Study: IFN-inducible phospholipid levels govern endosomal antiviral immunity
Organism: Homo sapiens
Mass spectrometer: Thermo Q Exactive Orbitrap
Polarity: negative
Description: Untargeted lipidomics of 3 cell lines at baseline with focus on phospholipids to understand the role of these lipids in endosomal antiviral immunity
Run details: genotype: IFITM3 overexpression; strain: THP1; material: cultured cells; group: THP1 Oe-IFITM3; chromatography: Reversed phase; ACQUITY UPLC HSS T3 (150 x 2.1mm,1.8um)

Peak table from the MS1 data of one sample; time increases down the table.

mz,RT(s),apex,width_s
863.5691,922,4.1e4,10
253.8670,922,4.0e4,7
203.0564,922,3.9e4,4
301.9087,922,3.6e4,4
732.4859,922,3.2e4,6
437.2694,922,2.9e4,6
161.9133,922,2.8e4,14
255.8673,922,2.7e4,7
721.4825,922,2.7e4,6
252.8664,922,2.3e4,7
697.4847,922,2.3e4,7
276.8602,922,2.3e4,11
671.4689,922,2.3e4,6
524.3017,922,1.9e4,6
791.5595,922,1.8e4,6
889.5804,922,1.7e4,7
295.2292,922,1.3e4,18
176.8952,923,8.6e4,8
216.8543,923,4.9e4,10
154.9470,923,3.3e4,13
188.8845,923,3.1e4,11
168.0429,923,2.6e4,13
172.9577,923,2.5e4,24
190.8831,923,1.8e4,13
177.8951,923,1.5e4,8
211.8466,923,1.4e4,19
222.8602,923,1.3e4,10
220.8997,923,1.1e4,12
350.8398,925,1.5e5,8
272.8844,925,1.3e5,10
348.8390,925,1.0e5,8
318.8498,925,9.6e4,8
347.8398,925,9.1e4,8
344.8408,925,8.9e4,8
315.8498,925,7.7e4,7
316.8489,925,6.8e4,8
349.8400,925,6.4e4,8
192.9115,925,6.4e4,12
312.8507,925,5.9e4,8
346.8385,925,5.8e4,10
235.8727,925,5.5e4,11
352.8429,925,5.0e4,8
314.8488,925,4.2e4,8
317.8502,925,4.2e4,7
274.8578,925,3.9e4,11
192.8827,925,3.6e4,17
320.8526,925,3.5e4,8
273.8842,925,2.8e4,10
273.8611,925,2.8e4,11
193.8840,925,2.3e4,16
242.0808,925,2.1e4,12
154.9747,925,2.0e4,11
346.0573,925,2.0e4,19
280.9179,925,2.0e4,11
351.8387,925,1.9e4,6
294.8324,925,1.8e4,7
259.0234,925,1.4e4,13
278.9180,925,1.3e4,10
220.8597,925,1.3e4,8
338.7966,925,1.1e4,7
233.8704,925,8.5e3,13
176.8588,926,1.3e5,15
212.8500,926,1.3e5,16
242.8677,926,1.3e5,11
182.8615,926,1.2e5,15
426.0241,926,1.1e5,12
179.8601,926,1.0e5,15
210.8492,926,9.4e4,15
206.8511,926,9.1e4,15
182.8566,926,9.0e4,16
209.8501,926,8.6e4,15
241.8707,926,7.3e4,10
208.8490,926,6.7e4,16
194.8834,926,6.3e4,18
180.8558,926,5.7e4,15
262.8199,926,5.5e4,11
179.8568,926,4.5e4,16
211.8511,926,4.5e4,14
260.8192,926,4.1e4,10
214.8468,926,4.1e4,16
181.8571,926,4.0e4,15
259.8201,926,4.0e4,8
191.8838,926,3.6e4,18
354.0629,926,3.0e4,15
207.8788,926,2.9e4,14
261.8203,926,2.8e4,10
402.9964,926,2.7e4,10
256.8211,926,2.6e4,11
264.8221,926,2.4e4,8
282.9188,926,2.4e4,11
205.8780,926,2.0e4,12
258.8191,926,1.9e4,10
216.8489,926,1.8e4,14
276.9203,926,1.8e4,8
267.8627,926,1.6e4,10
294.8098,926,1.6e4,10
201.8801,926,1.6e4,13
279.9196,926,1.4e4,14
203.8784,926,1.3e4,12
281.9188,926,1.0e4,8
